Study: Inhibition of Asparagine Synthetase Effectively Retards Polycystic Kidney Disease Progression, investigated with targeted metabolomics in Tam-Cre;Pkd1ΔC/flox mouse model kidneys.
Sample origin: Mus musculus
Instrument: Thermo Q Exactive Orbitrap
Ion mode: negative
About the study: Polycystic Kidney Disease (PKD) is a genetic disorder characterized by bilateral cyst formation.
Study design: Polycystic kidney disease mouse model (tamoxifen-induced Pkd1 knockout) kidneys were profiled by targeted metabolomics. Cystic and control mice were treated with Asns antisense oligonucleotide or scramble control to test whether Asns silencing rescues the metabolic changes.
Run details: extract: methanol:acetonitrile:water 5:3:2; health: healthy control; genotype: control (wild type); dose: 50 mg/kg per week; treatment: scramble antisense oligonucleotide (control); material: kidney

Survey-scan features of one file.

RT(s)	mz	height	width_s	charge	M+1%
112	141.017	9.4e5	4	-	-
113	141.017	1.0e6	7	-	-
114	275.169	1.5e6	2	1	13
114	242.176	1.4e7	2	1	13
114	145.963	2.3e6	14	-	-
114	243.160	9.1e5	1	1	17
114	578.346	2.2e6	2	1	28
114	564.331	1.7e6	2	1	30
115	517.269	2.4e6	1	1	27
115	277.184	9.8e7	2	1	15
115	555.376	1.7e6	1	1	29
115	288.064	1.0e6	1	2	36
115	377.110	2.6e6	2	1	12
115	289.184	1.2e6	2	1	19
116	619.289	5.1e6	2	1	29
116	263.165	1.1e6	1	-	-
116	244.138	1.1e6	3	1	13
116	643.289	1.1e6	2	1	36
116	265.148	6.4e7	1	1	13
116	297.153	1.9e7	2	1	16
116	544.268	1.4e6	2	1	31
116	365.073	9.6e5	1	-	-
117	291.200	8.1e7	2	1	16
117	145.963	2.4e6	5	-	-
117	391.125	2.2e6	2	1	16
117	583.407	1.1e6	1	1	35
117	134.895	1.0e6	2	-	-
117	253.145	7.9e5	2	-	-
117	221.121	1.2e7	6	-	-
117	420.243	3.7e6	2	1	23
117	571.289	1.2e6	1	1	26
117	311.169	5.4e7	1	1	18
117	555.273	1.6e6	1	1	43
117	151.040	1.2e6	1	1	10
117	417.228	1.1e6	1	1	24
117	279.164	9.9e5	2	-	-
117	507.273	8.0e5	2	1	22
118	309.174	6.8e6	1	1	16
118	446.258	4.9e6	2	1	23
118	434.237	9.2e5	2	1	29
118	305.216	4.3e7	2	1	17
118	221.121	1.1e7	2	1	11
118	432.221	1.0e6	1	1	29
118	138.020	9.2e5	2	-	-
118	601.323	8.7e5	1	1	30
118	222.121	8.1e5	9	1	14
118	207.106	2.4e6	10	-	-
118	405.141	9.3e5	2	1	16
118	353.200	3.7e6	1	1	18
118	134.895	9.7e5	2	-	-
119	325.184	5.1e7	1	1	20
119	293.179	1.7e7	1	1	15
119	421.227	4.7e6	1	1	21
119	397.226	2.5e6	1	1	21
119	150.002	1.1e6	2	1	8
119	509.288	8.1e5	1	1	26
119	441.253	1.1e6	1	1	21
120	319.231	1.1e7	2	1	16
120	434.237	8.5e5	1	-	-
120	215.165	7.9e5	2	-	-
120	339.200	2.6e7	2	1	20
120	599.320	6.8e6	1	1	29
120	554.346	4.3e6	2	1	28
120	540.331	2.4e6	2	1	27
120	461.249	1.3e6	2	2	44
120	213.150	1.2e6	2	1	14
120	351.217	9.7e5	1	1	26
120	395.244	8.5e5	1	1	29
120	439.270	7.8e5	1	1	28
120	337.206	2.6e6	1	1	16
120	448.274	1.6e6	2	1	22
121	524.299	2.2e6	2	1	28
121	473.283	1.6e6	1	1	30
121	381.232	1.8e6	1	1	21
121	293.176	1.7e6	1	1	20
121	462.257	1.0e6	2	2	48
121	343.213	9.8e5	2	1	20
122	402.232	3.4e6	1	1	22
122	321.211	1.1e6	1	1	17
122	425.258	9.9e5	1	-	-
122	844.607	9.0e5	18	-	-
122	428.248	2.7e6	1	1	22
122	309.171	8.9e5	2	1	25
123	461.249	9.8e5	2	2	54
123	405.228	8.2e5	1	1	23
123	406.242	1.8e6	1	1	27
123	352.206	8.6e5	4	-	-
123	197.061	9.8e5	1	1	18
123	116.929	4.6e6	3	-	-
123	401.302	1.1e6	1	1	23
124	143.108	1.5e6	1	-	-
124	818.592	9.6e5	15	1	52
124	580.362	7.8e5	2	1	27
124	366.222	8.2e5	4	-	-
124	179.071	1.6e6	2	1	11
124	430.263	1.0e6	1	1	21
125	116.929	4.9e6	2	-	-
125	143.108	3.0e6	1	1	9
125	554.346	2.4e7	2	1	30
125	540.331	1.1e7	2	1	26
126	134.895	2.7e6	2	-	-
126	239.060	1.0e7	1	1	6
126	223.028	2.9e6	1	1	6
126	445.187	2.3e6	1	1	32
126	240.059	1.4e6	1	1	8
126	431.171	1.1e6	1	1	25
126	366.221	1.0e6	1	-	-
126	358.242	1.1e6	1	1	21
127	582.378	5.9e6	4	1	28
127	191.108	1.4e6	2	1	14
127	465.304	2.3e7	1	1	31
127	568.362	2.8e6	4	1	27
127	239.129	1.3e6	1	1	13
128	116.929	5.9e6	3	-	-
128	243.197	8.1e5	2	1	18
128	227.165	8.6e5	2	1	13
128	816.576	1.1e6	18	-	-
129	445.200	2.2e6	1	1	21
129	431.184	1.8e6	1	1	18
129	840.576	9.4e5	18	-	-
130	157.123	1.5e7	1	1	10
130	473.218	3.0e6	1	1	28
130	459.202	1.4e6	1	1	23
130	487.419	3.7e6	2	1	31
130	463.328	1.5e6	2	1	26
130	255.197	1.5e6	2	1	13
130	211.134	1.3e6	2	1	17
131	865.502	1.4e7	1	1	58
131	116.929	7.0e6	3	-	-
131	277.181	1.7e6	1	1	19
131	235.134	2.0e6	1	1	14
131	117.929	8.9e5	8	-	-
132	375.294	3.8e7	19	-	-
132	365.218	2.0e7	13	1	14
132	351.203	1.5e7	13	1	5
132	305.197	1.3e7	13	1	13
132	533.406	4.4e6	33	1	37
132	841.502	4.1e6	1	1	48
132	519.391	3.7e6	9	1	34
132	365.164	3.4e6	10	1	10
132	425.185	2.4e6	17	1	14
132	411.170	2.0e6	11	1	14
132	449.294	1.2e6	11	-	-
132	580.362	9.9e5	4	1	30
132	195.139	1.7e6	1	1	12
132	116.929	1.7e7	2	-	-
132	480.310	1.1e6	4	1	25
132	306.197	7.7e5	12	1	27
133	352.206	1.8e6	12	1	17
133	377.290	1.1e6	14	-	-
133	403.289	7.7e5	13	-	-
133	817.503	1.1e7	2	1	49
133	114.934	1.3e6	1	-	-
133	257.176	3.9e6	1	1	13
133	867.518	3.6e6	2	1	62
133	767.487	8.6e5	2	1	43
134	346.260	9.8e6	1	1	20
134	376.297	7.8e6	15	1	10
134	332.244	4.5e6	1	1	21
134	313.079	3.7e6	1	-	-
134	134.895	3.3e6	6	-	-
134	764.524	1.7e6	20	-	-
134	116.929	5.2e7	3	-	-
134	114.934	2.3e6	1	-	-
134	233.155	1.3e6	1	1	22
134	793.503	1.1e7	2	1	49
134	843.518	4.0e6	2	1	57
135	171.139	1.8e7	1	1	11
135	145.963	2.6e6	8	-	-
135	116.929	6.8e7	3	-	-
135	501.435	6.1e6	1	1	36
135	810.529	3.3e6	7	1	46
135	391.306	2.6e6	35	-	-
135	477.344	2.4e6	1	1	25
135	869.534	2.4e6	2	1	59
135	738.508	1.2e6	22	1	54
135	765.527	8.6e5	9	1	36
136	524.278	3.3e6	2	1	32
136	134.895	2.2e6	1	-	-
136	743.487	1.6e6	2	1	52
136	302.234	7.9e5	1	-	-
136	271.228	1.5e6	2	1	15
136	117.929	8.0e6	3	-	-
137	769.502	1.2e7	3	1	47
137	366.221	1.7e6	2	-	-
137	117.929	9.1e6	1	-	-
137	453.271	1.5e6	29	-	-
137	269.212	1.1e6	2	1	15
138	116.929	8.6e7	2	-	-
138	819.518	1.4e7	2	1	48
138	145.963	2.7e6	2	-	-
138	221.155	9.4e5	1	1	13
138	223.028	8.0e5	12	-	-
138	118.927	2.6e6	5	-	-
138	366.221	1.5e6	3	-	-
139	881.518	2.3e7	2	1	48
139	845.534	1.8e6	3	1	45
139	185.155	1.1e6	2	-	-
139	907.534	9.9e5	2	1	46
140	233.155	2.7e6	1	1	18
140	145.963	2.5e6	1	-	-
140	235.170	2.3e6	1	1	19
140	185.155	2.0e6	1	1	9
140	297.244	8.3e5	2	1	26
141	795.518	4.7e6	3	1	49
141	118.927	2.7e6	2	-	-
141	132.868	8.1e5	19	-	-
141	389.309	8.4e7	35	1	23
141	117.929	1.1e7	5	-	-
141	467.287	3.8e6	28	1	22
141	134.895	3.0e6	2	-	-
141	239.060	2.3e6	12	1	7
141	343.171	1.3e6	17	-	-
141	116.929	8.8e7	1	-	-
141	341.174	3.5e6	15	-	-
141	500.278	3.5e6	3	1	26
141	165.041	1.9e6	2	-	-
141	273.186	1.7e6	1	1	19
141	83.025	8.4e5	1	-	-
142	118.933	8.8e5	19	-	-
142	223.170	8.6e5	2	1	15
142	114.934	4.6e6	8	-	-
142	118.927	2.6e6	2	-	-
142	145.963	2.3e6	2	-	-
142	112.986	1.3e6	11	-	-
142	524.278	1.6e6	4	1	29
143	145.963	2.4e6	2	-	-
143	95.280	8.4e5	1	-	-
144	857.518	2.8e7	2	1	49
144	883.534	8.5e6	3	1	50
144	745.503	1.2e6	2	-	-
144	821.534	2.5e6	3	1	55
144	205.160	2.0e7	1	1	14
144	250.145	1.6e7	1	1	14
145	117.929	1.1e7	4	-	-
145	114.934	5.4e6	3	-	-
145	116.929	9.4e7	3	1	0
145	366.222	1.0e6	5	-	-
145	771.518	8.5e6	2	1	47
145	145.963	2.6e6	3	-	-
145	429.213	8.9e5	5	1	27
146	199.170	6.2e6	1	1	23
146	116.929	9.6e7	2	-	-
146	529.466	5.3e6	1	1	32
146	505.375	1.4e6	1	1	37
146	299.259	9.8e5	2	1	22
147	297.244	8.6e5	2	1	22
148	797.534	8.7e5	2	-	-
149	117.929	1.2e7	3	-	-
149	225.186	1.6e6	2	1	15
150	116.929	1.0e8	3	-	-
150	117.929	1.1e7	1	-	-
150	158.939	5.8e6	20	-	-
150	114.934	5.3e6	8	-	-
150	134.895	4.0e6	2	-	-
150	136.892	1.3e6	6	-	-
151	762.508	2.8e6	5	1	48
151	213.186	1.4e6	2	1	18
151	301.217	2.7e6	1	1	19
152	793.503	1.7e6	3	1	39
152	251.202	8.3e5	2	1	20
152	833.519	2.9e6	4	1	55
153	213.186	1.5e6	2	-	-
154	145.963	2.5e6	4	-	-
154	500.278	1.8e6	4	1	27
154	114.934	4.4e6	2	-	-
154	118.933	9.5e5	2	-	-
155	277.217	3.3e6	2	1	19
155	117.929	1.2e7	3	-	-
155	114.934	5.7e6	1	-	-
155	134.895	3.9e6	6	-	-
155	112.986	1.4e6	5	-	-
155	327.233	3.6e7	1	1	24
155	657.528	4.5e6	2	1	48
155	859.534	1.8e6	6	1	45
155	363.210	1.5e6	1	1	24
155	429.213	9.6e5	2	1	27
156	239.202	9.1e5	1	1	17
157	116.929	1.1e8	6	-	-
157	117.929	1.2e7	1	-	-
157	114.934	5.3e6	2	-	-
157	118.927	3.3e6	15	-	-
157	341.270	7.9e5	3	1	22
157	909.550	9.1e6	4	1	49
158	114.934	4.7e6	1	-	-
158	769.503	2.9e6	3	1	47
159	116.929	9.7e7	2	1	0
159	117.929	1.2e7	2	-	-
159	145.963	2.5e6	9	-	-
159	773.534	2.4e6	3	1	53
159	134.895	2.2e6	2	-	-
160	134.895	3.3e6	4	-	-
161	98.506	8.0e5	2	-	-
161	303.233	4.1e7	2	1	21
161	227.202	1.4e7	2	1	15
161	633.528	4.6e6	2	1	46
161	118.927	3.6e6	2	-	-
161	557.497	3.0e6	2	1	36
161	339.210	1.4e6	1	1	25
162	429.213	8.2e5	3	-	-
163	116.929	1.4e8	3	1	0
163	117.929	1.6e7	3	1	7
163	114.934	7.0e6	5	-	-
163	158.939	6.4e6	7	1	3
163	329.249	1.7e6	1	1	24
163	112.986	1.3e6	3	-	-
163	116.929	1.2e8	2	1	0
164	885.549	1.3e8	3	1	53
164	98.395	6.7e6	3	-	-
164	98.507	3.5e6	3	-	-
164	325.184	1.9e6	12	-	-
164	339.200	9.9e5	14	1	30
164	297.153	8.6e5	14	-	-
164	98.618	8.3e5	2	-	-
164	311.169	2.1e6	14	-	-
164	145.963	2.5e6	2	-	-
165	158.939	6.1e6	4	-	-
165	134.895	1.9e6	1	-	-
165	719.487	1.2e6	4	1	38
165	253.217	8.7e6	3	1	17
165	583.513	2.0e6	3	1	35
166	112.986	1.4e6	1	-	-
167	114.934	5.7e6	2	-	-
167	609.528	5.6e6	2	1	38
167	279.233	3.4e7	2	1	19
167	112.986	1.3e6	3	-	-
167	329.249	1.3e6	2	1	26
168	116.929	1.1e8	2	-	-
168	117.929	1.3e7	2	-	-
168	134.895	4.0e6	3	-	-
168	745.503	6.6e6	4	1	46
168	771.518	8.7e5	12	-	-
168	241.217	4.1e6	2	1	16
168	571.513	1.1e6	2	1	42
169	114.934	5.0e6	4	-	-
169	158.939	5.3e6	2	-	-
170	145.963	2.5e6	8	-	-
171	389.292	1.5e6	2	1	20
171	112.986	1.2e6	1	-	-
172	116.929	9.9e7	2	-	-
172	117.929	1.1e7	4	-	-
172	241.217	9.0e6	2	1	16
172	158.939	6.0e6	5	-	-
172	305.249	5.5e6	2	1	18
172	134.895	5.0e6	4	-	-
172	571.513	3.0e6	2	1	44
172	136.892	1.7e6	10	-	-
172	835.534	1.4e6	5	1	52
172	112.986	1.3e6	4	-	-
172	765.507	1.1e6	9	-	-
172	788.524	9.5e5	25	1	50
172	635.544	9.4e5	2	1	43
173	134.895	1.8e6	1	-	-
174	112.986	1.2e6	3	-	-
174	116.929	8.9e7	3	-	-
174	114.934	4.6e6	3	-	-
174	118.927	3.1e6	14	-	-
175	134.895	3.9e6	5	-	-
175	267.233	1.7e6	3	1	19
175	117.929	9.5e6	1	-	-
175	114.934	4.4e6	1	-	-
177	145.963	2.2e6	1	-	-
177	861.550	2.2e6	5	1	46
177	112.986	1.3e6	4	-	-
177	116.929	9.5e7	5	1	0
178	331.264	2.5e6	2	1	25
178	145.963	2.4e6	4	-	-
178	134.895	4.2e6	2	-	-
178	136.892	9.4e5	2	-	-
178	134.895	2.0e6	1	-	-
180	112.986	1.4e6	3	-	-
180	114.934	4.5e6	5	-	-
180	117.929	9.4e6	2	-	-
180	134.895	3.1e6	2	-	-
181	112.986	1.2e6	2	-	-
183	365.265	9.1e6	61	-	-
183	158.939	6.6e6	8	-	-
183	367.262	3.3e6	57	-	-
183	887.566	2.5e6	5	1	57
183	117.929	1.1e7	3	-	-
183	509.362	5.1e6	58	1	32
183	134.895	4.4e6	4	-	-
183	536.381	1.3e6	57	1	31
183	116.929	9.5e7	2	1	0
184	366.269	1.8e6	51	-	-
184	511.358	1.8e6	45	-	-
184	417.341	1.8e6	4	-	-
184	255.233	1.0e8	2	1	17
184	116.929	8.9e7	2	1	0
184	351.221	2.7e6	2	1	16
184	136.892	1.4e6	4	-	-
184	301.239	9.2e5	2	1	19
184	585.528	1.2e7	3	1	41
184	511.473	3.9e6	2	1	33
184	729.626	9.9e5	3	1	57
185	117.929	1.0e7	1	1	9
185	116.929	9.1e7	2	1	0
185	145.963	2.4e6	4	-	-
185	136.892	1.0e6	1	-	-
185	159.939	8.5e5	5	-	-
